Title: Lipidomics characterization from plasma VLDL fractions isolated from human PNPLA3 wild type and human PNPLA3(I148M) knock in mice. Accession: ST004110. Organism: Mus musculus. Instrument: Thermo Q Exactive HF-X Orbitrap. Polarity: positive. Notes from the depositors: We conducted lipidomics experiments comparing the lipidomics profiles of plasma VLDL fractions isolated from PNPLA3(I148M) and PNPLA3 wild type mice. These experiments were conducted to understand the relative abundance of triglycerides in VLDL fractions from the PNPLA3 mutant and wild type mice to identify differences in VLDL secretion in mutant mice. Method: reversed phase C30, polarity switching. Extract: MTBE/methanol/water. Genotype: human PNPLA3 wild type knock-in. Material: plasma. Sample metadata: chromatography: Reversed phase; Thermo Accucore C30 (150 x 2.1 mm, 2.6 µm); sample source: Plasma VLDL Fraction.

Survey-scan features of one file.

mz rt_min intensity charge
266.1966 20.41 2.0e5 -
743.6779 20.41 1.7e5 -
918.7532 20.41 1.6e5 -
262.0504 20.41 1.5e5 -
713.6574 20.43 1.7e5 -
278.1600 20.43 1.3e5 -
248.1352 20.44 2.7e5 -
331.2091 20.44 1.7e5 -
967.7171 20.46 4.2e5 1
986.8899 20.46 3.4e5 -
477.4781 20.46 2.8e5 -
617.6345 20.46 2.6e5 -
268.1021 20.46 2.6e5 -
268.1398 20.46 2.1e5 -
327.1777 20.46 2.0e5 -
1071.9382 20.46 1.9e5 -
214.0500 20.46 1.7e5 -
261.1962 20.46 1.6e5 -
228.1455 20.46 1.5e5 -
300.2017 20.47 4.7e5 -
236.6912 20.47 4.0e5 -
589.6032 20.47 3.9e5 -
973.8655 20.47 3.9e5 1
937.7978 20.47 3.7e5 -
213.0982 20.47 3.2e5 -
227.1867 20.47 3.1e5 -
205.0748 20.47 2.9e5 -
900.7832 20.47 2.7e5 -
910.7784 20.47 2.7e5 -
926.7815 20.47 2.6e5 -
369.3486 20.47 2.6e5 -
236.9424 20.47 2.5e5 -
236.6984 20.47 2.3e5 -
785.6884 20.47 2.3e5 -
432.2806 20.47 2.2e5 -
283.2128 20.47 2.2e5 -
224.9148 20.47 2.2e5 -
931.9168 20.47 2.2e5 -
231.1350 20.47 2.1e5 -
270.2427 20.48 3.3e5 -
996.8026 20.48 3.1e5 1
217.6840 20.48 3.1e5 -
999.8133 20.48 2.9e5 -
1014.8311 20.48 2.7e5 -
311.1826 20.48 2.6e5 -
615.4874 20.48 2.2e5 -
323.2189 20.48 2.0e5 -
209.1648 20.48 1.9e5 -
251.1253 20.48 1.5e5 -
230.4382 20.50 5.0e5 -
230.4455 20.50 3.8e5 -
891.6846 20.50 3.5e5 1
1077.8818 20.50 3.2e5 -
313.1166 20.50 3.0e5 -
575.5039 20.50 2.7e5 -
384.3471 20.50 2.4e5 -
279.1814 20.50 2.2e5 -
381.3405 20.50 1.8e5 -
245.1358 20.50 1.6e5 -
976.8006 20.51 3.9e5 -
806.7241 20.51 3.4e5 1
219.1450 20.51 3.1e5 -
350.2980 20.51 2.9e5 -
388.2542 20.51 2.9e5 -
224.9100 20.51 2.7e5 -
255.0750 20.51 2.4e5 -
339.1776 20.51 1.9e5 -
679.6351 20.51 1.8e5 -
373.1831 20.51 1.6e5 -
739.5723 20.53 3.2e5 -
323.1453 20.53 2.2e5 -
270.1424 20.53 2.1e5 -
323.1825 20.53 1.7e5 -
302.2337 20.54 1.3e5 -
719.6502 20.56 2.5e5 -
814.7151 20.56 1.9e5 -
212.1758 20.56 1.9e5 -
551.2412 20.56 1.9e5 -
248.1869 20.56 1.5e5 -
202.1437 20.57 4.4e5 -
889.7264 20.57 3.8e5 -
281.1221 20.57 3.2e5 -
235.1302 20.57 2.2e5 -
770.6903 20.57 2.1e5 -
313.1618 20.57 2.0e5 -
883.7586 20.57 1.9e5 -
409.1981 20.57 1.6e5 -
252.1811 20.57 1.6e5 -
955.8089 20.57 1.6e5 -
437.1935 20.57 1.5e5 -
267.1568 20.57 1.4e5 -
930.7958 20.57 1.4e5 -
283.2244 20.59 3.2e5 -
231.1198 20.59 2.4e5 -
989.8661 20.59 2.1e5 -
408.3320 20.59 1.6e5 -
341.1568 20.59 1.4e5 -
705.6388 20.60 5.0e5 -
685.4360 20.60 3.3e5 -
849.6948 20.60 2.6e5 1
232.1544 20.60 2.2e5 -
725.6878 20.60 2.0e5 -
457.2772 20.60 1.7e5 -
278.1601 20.60 1.5e5 -
483.2719 20.60 1.4e5 -
392.3134 20.62 3.1e5 -
295.1877 20.62 2.6e5 -
221.1012 20.62 2.0e5 -
381.1495 20.62 2.0e5 -
722.5888 20.63 4.6e5 -
717.6142 20.63 2.7e5 -
240.1453 20.63 2.2e5 -
309.1305 20.63 2.0e5 -
337.2342 20.63 2.0e5 -
338.2172 20.63 1.8e5 -
943.7171 20.65 4.3e5 1
818.7236 20.65 2.5e5 -
248.1241 20.65 2.5e5 -
230.6983 20.65 2.1e5 -
659.6038 20.65 2.1e5 -
325.1982 20.65 1.9e5 -
659.5141 20.65 1.7e5 -
219.0860 20.65 1.7e5 -
217.1202 20.65 1.5e5 -
283.0700 20.65 1.3e5 -
350.2664 20.66 3.3e5 -
976.8184 20.66 2.6e5 -
761.6708 20.66 1.8e5 -
254.1610 20.66 1.6e5 -
667.6620 20.66 1.5e5 -
224.1875 20.68 5.2e5 -
224.1944 20.68 3.7e5 -
964.8155 20.68 3.7e5 -
224.4385 20.68 3.2e5 -
267.2179 20.68 3.2e5 -
954.7599 20.68 3.1e5 -
1020.8433 20.68 3.1e5 -
952.8023 20.68 3.1e5 -
230.6914 20.68 3.0e5 -
237.1335 20.68 2.6e5 -
679.6350 20.68 2.3e5 -
343.2242 20.68 2.2e5 -
561.5723 20.68 2.0e5 -
224.4450 20.68 2.0e5 -
475.3937 20.68 2.0e5 -
438.2276 20.68 1.9e5 -
283.1872 20.68 1.9e5 -
331.2089 20.68 1.9e5 -
420.3318 20.68 1.9e5 -
266.1964 20.68 1.8e5 -
365.1921 20.68 1.7e5 -
230.9490 20.68 1.7e5 -
204.1240 20.68 1.5e5 -
999.8202 20.69 2.2e5 -
313.1980 20.69 2.0e5 -
668.6179 20.69 1.9e5 -
759.6733 20.71 3.6e5 -
209.1536 20.71 2.7e5 -
263.1492 20.71 1.9e5 -
364.3421 20.72 3.2e5 -
218.1080 20.72 1.6e5 -
253.2022 20.73 5.2e5 -
549.4860 20.73 3.6e5 -
285.1670 20.73 3.4e5 -
248.0454 20.73 2.9e5 -
968.8819 20.73 2.8e5 -
235.1552 20.73 2.5e5 -
246.1205 20.73 2.2e5 -
573.4880 20.75 4.1e5 -
667.6146 20.75 3.3e5 -
415.2112 20.75 3.2e5 -
265.1657 20.75 2.8e5 -
211.9408 20.75 2.6e5 -
201.1597 20.75 2.5e5 -
329.1567 20.75 2.1e5 -
211.1439 20.75 1.9e5 -
243.1814 20.75 1.6e5 -
211.6901 20.76 4.7e5 -
211.9348 20.76 3.8e5 -
219.1449 20.76 2.5e5 -
373.1829 20.76 2.3e5 -
369.3491 20.76 1.9e5 -
243.1452 20.78 3.7e5 -
354.3367 20.78 3.5e5 -
231.1350 20.78 1.9e5 -
224.9110 20.79 4.9e5 -
299.1825 20.79 4.6e5 -
277.2385 20.79 4.2e5 -
453.3250 20.79 3.0e5 -
890.7999 20.79 2.7e5 -
998.8169 20.81 4.1e5 -
455.3774 20.81 2.6e5 -
269.1605 20.81 2.3e5 -
232.1121 20.82 4.4e5 -
317.1568 20.82 4.3e5 -
1056.8984 20.82 4.3e5 -
213.1597 20.82 4.3e5 -
254.0941 20.82 4.0e5 -
301.4875 20.82 3.6e5 -
269.1720 20.82 3.4e5 -
